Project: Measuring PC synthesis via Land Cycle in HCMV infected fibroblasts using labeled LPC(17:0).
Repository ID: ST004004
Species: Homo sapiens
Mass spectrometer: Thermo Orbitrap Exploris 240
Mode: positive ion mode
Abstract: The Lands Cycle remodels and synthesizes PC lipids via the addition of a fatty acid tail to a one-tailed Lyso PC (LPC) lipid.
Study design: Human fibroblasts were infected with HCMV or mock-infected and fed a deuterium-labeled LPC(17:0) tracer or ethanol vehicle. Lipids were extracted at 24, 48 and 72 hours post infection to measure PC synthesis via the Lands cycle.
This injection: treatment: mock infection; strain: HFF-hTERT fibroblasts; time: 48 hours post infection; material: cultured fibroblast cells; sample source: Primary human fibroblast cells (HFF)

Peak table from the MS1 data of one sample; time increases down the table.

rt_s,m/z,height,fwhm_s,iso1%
701,866.8156,1.8e5,5,73
701,838.7844,1.3e5,9,55
701,702.6178,1.1e5,5,-
701,817.6671,9.1e4,3,-
701,684.6648,8.1e4,6,-
701,371.1011,7.3e4,9,-
701,852.7998,6.6e4,5,51
701,996.8005,5.3e4,6,-
701,599.5032,5.1e4,14,-
702,698.6802,3.8e5,4,59
702,1216.0951,2.7e5,3,-
702,614.5865,2.0e5,4,48
702,946.7845,1.4e5,7,57
702,635.5160,1.1e5,5,-
702,443.1846,5.0e4,21,-
702,1031.8823,4.8e4,11,-
703,209.1172,5.4e5,32,-
703,1316.1270,3.6e5,4,107
703,787.5602,1.9e5,4,54
703,777.5311,1.4e5,3,-
703,900.8356,1.3e5,6,49
703,467.2211,8.5e4,46,-
703,441.2978,7.6e4,100,-
703,884.7688,7.1e4,21,-
703,758.5681,6.1e4,5,-
703,428.1760,6.0e4,12,-
703,661.4923,5.7e4,27,-
704,770.6797,5.1e5,5,76
704,697.5911,4.7e5,5,54
704,1416.1584,4.6e5,3,105
704,796.6955,4.6e5,5,59
704,1411.2027,4.5e5,3,121
704,728.6334,2.6e5,5,54
704,804.5503,1.3e5,4,-
704,656.6335,7.8e4,4,-
704,503.3558,7.6e4,12,-
704,257.2263,7.1e4,7,-
704,431.2427,6.1e4,38,-
705,964.7370,1.6e5,9,73
705,1109.8504,1.5e5,5,70
705,770.6434,1.3e5,4,-
705,771.6469,1.2e5,3,-
705,726.6175,1.0e5,4,-
705,1104.8945,7.3e4,3,-
705,681.4829,7.2e4,15,-
705,885.7724,6.5e4,6,-
705,493.2583,5.9e4,48,-
705,678.3629,5.5e4,5,-
705,626.2328,5.2e4,30,-
705,1342.1435,1.4e5,3,-
705,972.7999,8.3e4,17,-
705,879.8187,7.2e4,11,-
705,912.7995,5.5e4,5,-
706,940.8315,5.6e5,7,77
706,919.7134,5.1e5,7,66
706,892.8313,4.2e5,7,69
706,925.7947,3.2e5,7,53
706,864.7999,2.4e5,7,59
706,860.7685,2.3e5,10,77
706,843.6823,1.5e5,7,80
706,288.9218,8.6e4,39,-
706,258.2701,8.1e4,150,-
706,971.7275,7.3e4,8,-
706,969.6926,6.4e4,13,-
706,660.3528,6.3e4,39,-
706,371.3155,5.8e4,25,-
706,549.4875,5.7e4,9,-
706,529.4138,5.1e4,16,-
707,1573.4293,3.5e5,4,94
707,1572.4288,2.1e5,4,-
707,410.3475,7.4e4,39,-
707,865.7238,6.0e4,8,-
707,579.4017,5.4e4,9,-
707,764.6390,5.0e4,26,-
708,1027.9724,1.3e5,7,59
708,1035.8342,9.5e4,5,86
708,1048.8320,6.9e4,11,86
708,700.2515,6.2e4,4,-
709,661.5315,4.7e5,5,41
709,1263.1715,4.4e5,3,101
709,710.6803,3.9e5,5,42
709,926.8517,3.8e5,7,63
709,682.6490,3.1e5,5,47
709,910.7842,1.0e5,11,57
709,1109.8160,9.8e4,3,-
709,696.6645,8.3e4,4,-
709,948.8343,8.0e4,6,69
709,769.6730,7.4e4,31,-
709,917.6977,6.6e4,7,-
709,878.8318,6.6e4,4,-
709,488.3369,5.6e4,14,-
709,546.3595,5.3e4,25,-
709,426.3425,4.7e4,17,-
709,688.1970,4.6e4,7,-
710,1318.1426,2.4e5,4,121
710,1286.3583,1.3e5,3,82
710,1313.1881,1.1e5,3,-
710,1286.8587,9.5e4,3,112
710,663.6114,8.9e4,13,-
710,667.6131,8.4e4,5,-
